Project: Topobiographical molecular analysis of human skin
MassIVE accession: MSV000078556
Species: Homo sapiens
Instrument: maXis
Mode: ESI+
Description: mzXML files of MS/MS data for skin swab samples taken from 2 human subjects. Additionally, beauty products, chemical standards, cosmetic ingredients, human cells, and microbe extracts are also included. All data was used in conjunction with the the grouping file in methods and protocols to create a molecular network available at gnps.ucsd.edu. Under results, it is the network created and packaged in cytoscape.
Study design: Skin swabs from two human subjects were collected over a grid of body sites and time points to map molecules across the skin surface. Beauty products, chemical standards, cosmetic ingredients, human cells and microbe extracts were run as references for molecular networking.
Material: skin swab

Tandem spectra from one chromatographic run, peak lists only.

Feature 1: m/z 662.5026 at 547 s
strong (>30%): 95.087 141.110 154.159 161.115 171.145 174.158 175.107 204.141 227.199 244.163 255.231 256.231 265.165 289.250 297.128 303.201 328.069 379.255 379.878 399.230 429.287 462.343 510.325 609.427 629.107 630.474 658.958 659.618

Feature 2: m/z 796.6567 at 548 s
strong (>30%): 227.201
medium (5-30%): 165.165 196.145 205.043 206.146 228.203 255.235 352.245 365.133 447.319 684.142 786.545 792.575 794.031 794.546
weak (<5%): 173.154 232.183 270.230 284.262 307.899 333.156 370.260 381.275 437.262 641.435 662.458 682.931 793.644

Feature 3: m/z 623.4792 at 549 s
strong (>30%): 117.092 173.154 620.468 620.966 621.464
medium (5-30%): 115.114 157.120 175.015 175.135 231.197 233.178 241.197 249.213 269.724 270.236 289.240 299.246 327.764 328.260 356.783 384.298 385.808 405.329 483.354 487.336 617.814 621.313 621.966

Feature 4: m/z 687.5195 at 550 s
strong (>30%): 109.100 117.087 125.091 173.158 233.165 237.147 239.092 255.240 262.111 291.124 292.224 327.317 350.277 389.172 418.790 444.227 456.388 483.375 511.849 546.363 604.534 657.419 671.519 683.975 684.531 684.818 685.486 686.003

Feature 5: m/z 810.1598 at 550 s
strong (>30%): 115.111 117.091 173.153 174.159 283.266 284.268 337.110 365.140 807.518 807.595
medium (5-30%): 133.091 175.135 327.231 429.279 465.346 485.335 495.288 501.133 513.339 563.003 663.914 806.578 807.650 808.058 808.541 808.612

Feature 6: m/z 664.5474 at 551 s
strong (>30%): 115.112 117.090 160.143 173.154 193.147 227.198 231.198 233.173 271.203 273.186 283.264 347.276 383.240 404.231 414.824 444.339 475.834 498.866 594.855 655.991 656.502 658.469 661.471 661.597 662.474 662.921

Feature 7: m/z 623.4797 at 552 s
strong (>30%): 620.467 620.968 621.470
medium (5-30%): 115.075 115.111 117.090 131.085 173.155 229.157 231.195 243.177 250.199 266.848 269.718 294.717 298.748 347.281 405.243 407.296 427.308 602.409 602.927 619.461 619.780 620.144 621.117 621.319 621.972

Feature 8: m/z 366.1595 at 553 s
strong (>30%): 111.116 112.086 221.150 243.100 324.335

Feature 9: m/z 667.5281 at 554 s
strong (>30%): 664.511 665.012 665.514
medium (5-30%): 115.112 117.091 173.154 231.195 269.718 298.742 655.999 656.498 657.002 666.013
weak (<5%): 233.174 658.466

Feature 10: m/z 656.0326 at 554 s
strong (>30%): 115.111 173.154 270.220 272.199 298.738 299.243 301.213 359.262 653.501 654.492
medium (5-30%): 118.098 150.015 231.195 233.176 269.727 279.226 289.236 291.216 336.767 356.781 357.284 365.788 385.803 411.361 540.902 648.169 652.171 652.452

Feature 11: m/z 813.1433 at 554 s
strong (>30%): 809.619 810.115 810.621
medium (5-30%): 115.111 173.152 227.202 231.192 233.175 365.138 366.136 811.050 811.115 811.214 811.624
weak (<5%): 116.116 117.090 175.133 622.418 801.086 803.543 804.586 809.532 810.546

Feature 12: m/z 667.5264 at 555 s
strong (>30%): 664.511 665.011 665.512
medium (5-30%): 115.111 117.091 173.154 231.197 655.997 656.499 657.000 666.016
weak (<5%): 233.174 658.471

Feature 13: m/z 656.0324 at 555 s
strong (>30%): 115.112 117.089 173.153 231.197 233.177 269.721 289.239 298.739 299.241 327.763 330.238 653.511
medium (5-30%): 174.156 175.133 232.200 234.180 243.173 270.225 272.206 281.246 301.217 307.739 309.276 328.761 356.784 411.361 423.364 652.479

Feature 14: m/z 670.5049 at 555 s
strong (>30%): 666.989 667.491 667.992
medium (5-30%): 115.112 173.155 668.494 668.995
weak (<5%): 658.473

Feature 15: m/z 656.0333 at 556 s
strong (>30%): 115.111 173.153 231.197 269.721 298.741
medium (5-30%): 174.154 185.133 214.154 233.175 234.180 243.182 250.202 270.219 272.200 289.236 291.216 299.243 301.215 327.762 328.262 336.773 347.281 348.294 357.286 385.802 405.321 411.365 430.273

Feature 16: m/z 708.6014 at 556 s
strong (>30%): 227.200 255.232 365.134
medium (5-30%): 95.083 173.116 173.150 199.164 227.166 228.203 233.081 283.264 306.314 331.250 366.138 367.141 435.326 450.379 467.295 474.399 663.454 664.475 669.964 688.413 693.555 702.999 705.983 706.569 706.975

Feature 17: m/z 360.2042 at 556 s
strong (>30%): 163.075
medium (5-30%): 105.034 106.034 107.968 164.077 165.079 357.285 357.759
weak (<5%): 226.956 293.902 313.148

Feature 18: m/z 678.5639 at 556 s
strong (>30%): 337.106 365.136 674.974 675.473 675.980
medium (5-30%): 111.118 115.112 116.115 173.152 174.158 235.152 240.123 255.237 283.263 289.248 309.709 322.001 338.105 342.783 366.137 367.152 485.296 659.485 666.964 668.600 676.164 676.478 676.540

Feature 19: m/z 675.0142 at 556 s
strong (>30%): 115.113 117.092 130.047 164.170 173.155 250.898 278.280 337.103 342.742 365.135 419.221 423.183 590.431 645.701 657.924 666.452 670.968 671.162 671.475 671.526 671.965 672.493 673.379 673.499
medium (5-30%): 252.159 279.236 486.887 672.123

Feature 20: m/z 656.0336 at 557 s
strong (>30%): 115.111 117.091 173.154 231.195 233.175 269.718 298.740
medium (5-30%): 157.119 174.158 214.153 232.198 241.201 243.175 250.203 270.219 272.198 289.238 299.239 301.216 309.222 327.761 349.259 356.784 357.285 385.806 414.825 429.282 653.486

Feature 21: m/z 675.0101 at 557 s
strong (>30%): 115.113 173.155 365.134 670.968 671.481 672.479
medium (5-30%): 116.083 117.094 133.087 134.105 157.118 227.202 233.174 255.232 256.237 337.102 366.146 367.147 425.801 503.298 638.859 666.969 667.135 670.506 672.970

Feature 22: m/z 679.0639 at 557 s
strong (>30%): 337.104 365.136 366.140 675.477 675.978 676.476 677.455
medium (5-30%): 115.113 117.092 173.153 175.130 231.200 283.262 298.739 310.311 327.760 338.110 367.142 410.261 501.783 607.377 647.423 656.048 658.995 670.511 672.842 674.970 676.980

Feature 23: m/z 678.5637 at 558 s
strong (>30%): 365.137 674.972 675.475 675.975 676.488
medium (5-30%): 115.114 117.092 120.060 157.123 173.155 283.266 297.278 311.298 337.108 338.112 342.282 347.281 366.137 367.139 647.461 670.514 673.394 673.487 676.157 676.673 676.945 676.987

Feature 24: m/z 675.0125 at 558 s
strong (>30%): 337.105 365.138 670.969 671.471 672.485
medium (5-30%): 115.111 117.091 173.157 231.195 249.055 283.267 423.191 633.478 666.465 669.962 670.455 671.811 671.974 672.275 673.502

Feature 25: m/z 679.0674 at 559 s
strong (>30%): 337.105 365.136 675.473 675.980 676.477 677.454
medium (5-30%): 117.089 133.082 173.155 222.157 251.159 255.228 283.265 297.278 312.114 338.110 339.108 359.298 366.140 408.307 607.381 663.453 666.962 669.026 676.983 677.520

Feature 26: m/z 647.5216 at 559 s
strong (>30%): 173.153 231.199 337.106
medium (5-30%): 115.111 117.092 136.120 156.996 175.133 203.174 233.176 249.217 250.205 289.237 291.218 301.721 307.261 318.238 338.110 349.253 363.240 363.903 469.347 474.846 532.386 582.384 631.494 644.525 645.455

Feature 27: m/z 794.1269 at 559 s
strong (>30%): 309.279
medium (5-30%): 105.072 115.116 121.105 133.084 157.123 158.181 213.184 221.143 248.109 283.264 310.281 337.103 338.112 357.774 365.137 423.908 430.276 463.383 568.205 668.478 669.470 669.975 707.960 712.468 764.875 791.054 791.559

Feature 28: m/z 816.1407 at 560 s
strong (>30%): 812.094 812.595 813.094 813.590 814.567
medium (5-30%): 116.113 133.087 137.107 173.155 175.136 185.139 309.282 310.280 343.221 365.137 366.142 562.013 644.429 669.465 712.502 728.543 730.890 731.470 733.456 734.506 813.845 814.086 814.310

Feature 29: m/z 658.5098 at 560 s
strong (>30%): 115.113 173.153 231.196 233.174 269.720 298.740 655.998 656.499 656.999
medium (5-30%): 115.075 117.092 174.157 175.132 214.158 232.194 241.200 243.176 251.187 272.194 289.237 291.217 301.218 327.761 328.264 330.243 356.779 357.284 371.238

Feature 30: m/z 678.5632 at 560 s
strong (>30%): 337.103 365.136 366.139 674.976 675.478 675.977
medium (5-30%): 115.113 133.087 170.113 173.154 199.171 213.042 233.177 338.110 339.122 369.354 377.175 386.299 406.790 512.430 670.526 675.167 676.489 676.809

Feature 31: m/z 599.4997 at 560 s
strong (>30%): 411.361
medium (5-30%): 107.085 123.938 125.093 126.096 157.098 185.082 187.081 201.170 202.135 214.152 240.148 253.189 282.254 285.250 295.197 309.279 316.244 325.281 327.256 353.260 365.139 383.328 411.495 412.367 426.831 429.390 453.300

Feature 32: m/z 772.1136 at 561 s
strong (>30%): 309.279
medium (5-30%): 101.058 117.092 124.081 133.086 177.164 188.099 247.241 273.255 310.283 311.289 324.256 332.220 358.157 365.133 451.384 520.463 539.433 547.400 613.439 631.738 705.545 754.922 763.061 768.497 769.577 769.949 770.557

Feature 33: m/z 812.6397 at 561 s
strong (>30%): 809.614 810.117 810.616
medium (5-30%): 115.112 117.090 173.153 175.132 231.195 811.118

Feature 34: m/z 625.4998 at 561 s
strong (>30%): 105.070 115.113 116.117 141.116 147.127 186.964 191.160 195.989 227.202 227.235 229.208 252.870 255.246 281.286 294.181 298.741 325.220 332.224 343.910 385.799 389.255 405.325 454.775 532.093 619.975 622.433 623.011 623.629

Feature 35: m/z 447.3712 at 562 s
strong (>30%): 149.023 167.034
medium (5-30%): 121.028 141.164 150.024 307.192
weak (<5%): 168.036 365.134

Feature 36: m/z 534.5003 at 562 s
strong (>30%): 199.169
medium (5-30%): 117.090 141.113 150.086 155.143 159.115 171.141 172.139 185.153 186.152 187.110 200.175 201.169 205.122 227.200 251.042 257.241 299.064 301.821 377.182 455.370 456.395 469.326 471.386 472.389 517.355 517.448 532.359

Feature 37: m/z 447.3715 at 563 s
strong (>30%): 149.024 167.034
medium (5-30%): 141.164 150.027 307.186
weak (<5%): 168.038

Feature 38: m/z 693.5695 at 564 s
strong (>30%): 115.109 117.092 129.988 147.045 175.134 255.231 270.224 281.250 283.260 292.296 309.276 312.294 327.785 470.339 511.845 559.293 658.291 685.019 685.563 689.525 690.590 690.905 691.501

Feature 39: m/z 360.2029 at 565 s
strong (>30%): 105.034 163.075
medium (5-30%): 106.034 164.078 190.895 358.361
weak (<5%): 137.131 165.089 333.722

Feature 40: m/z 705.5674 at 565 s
strong (>30%): 365.136 366.138
medium (5-30%): 111.118 113.074 133.088 175.131 211.163 221.136 227.199 258.199 283.260 309.279 310.283 329.191 336.233 356.782 495.273 531.387 538.182 653.434 657.970 697.015 701.533 702.406 702.530 703.512 703.811 703.997

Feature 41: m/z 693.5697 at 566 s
strong (>30%): 115.113 117.092 173.154 174.158 231.194 298.739 685.022 685.520
medium (5-30%): 99.079 101.094 115.075 118.093 175.132 233.172 269.720 292.293 347.278 356.784 405.314 429.281 455.805 510.842 686.027 687.501 689.976 690.832

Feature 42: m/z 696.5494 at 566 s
strong (>30%): 693.531 694.034 694.534
medium (5-30%): 115.113 117.091 173.154 233.175 685.015 685.518 695.034
weak (<5%): 231.195 686.016

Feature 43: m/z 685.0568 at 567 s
strong (>30%): 115.111 117.091 157.124 173.154 227.199 231.197 233.171 269.719 272.697 289.237 298.740 327.757 415.327 683.511
medium (5-30%): 128.107 212.013 229.136 308.250 347.278 356.782 385.791 401.221 563.376 677.497 680.462 681.574 682.571 683.174

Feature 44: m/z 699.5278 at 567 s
strong (>30%): 696.009 696.510 697.011
medium (5-30%): 697.511

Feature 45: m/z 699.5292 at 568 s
strong (>30%): 696.010 696.512 697.014
medium (5-30%): 697.515 698.015

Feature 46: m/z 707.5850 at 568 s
strong (>30%): 365.137 366.141 704.496
medium (5-30%): 115.113 145.106 173.155 254.145 255.240 263.214 283.263 309.276 324.292 407.359 409.304 480.843 495.264 575.956 656.492 671.131 685.510 696.029 698.407 703.882 704.580 704.632 704.997 705.495 706.017

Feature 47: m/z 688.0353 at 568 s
strong (>30%): 173.154 685.018 685.519 686.020
medium (5-30%): 115.112 117.090 118.096 175.135 214.161 231.197 232.200 233.176 241.199 243.177 249.204 269.719 270.224 272.196 298.741 299.245 301.219 301.725 308.248 327.760 347.281 356.777 480.394 686.519

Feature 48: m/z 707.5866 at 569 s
strong (>30%): 365.137 366.138 703.999 704.491 705.495
medium (5-30%): 109.065 115.079 115.109 173.153 186.127 227.226 233.174 247.924 251.128 311.298 341.782 362.762 367.143 429.279 471.308 505.352 658.710 689.498 703.509 704.568 704.998 705.175 706.000

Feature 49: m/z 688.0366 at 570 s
strong (>30%): 173.154 231.196 685.019 685.520 686.021
medium (5-30%): 115.112 117.090 174.160 175.131 233.175 243.175 269.719 270.219 270.722 272.196 289.239 298.740 299.242 301.218 327.758 328.264 330.239 356.782 385.804 386.305 405.315 521.380 686.520

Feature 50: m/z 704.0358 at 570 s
strong (>30%): 173.155 365.136 699.992 700.488 701.545
medium (5-30%): 115.113 117.092 147.117 181.157 233.173 297.753 299.054 301.721 309.279 331.225 366.138 372.222 389.283 474.300 584.418 618.185 695.487 695.610 700.526 700.993 702.001 702.535

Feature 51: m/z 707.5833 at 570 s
strong (>30%): 365.137 703.999 704.499 704.997
medium (5-30%): 107.083 115.075 173.156 207.132 231.198 291.216 309.281 311.293 366.139 607.400 679.610 704.576 705.496 706.006
weak (<5%): 117.090 133.083 215.137 327.213 483.375 539.750 699.046 705.753
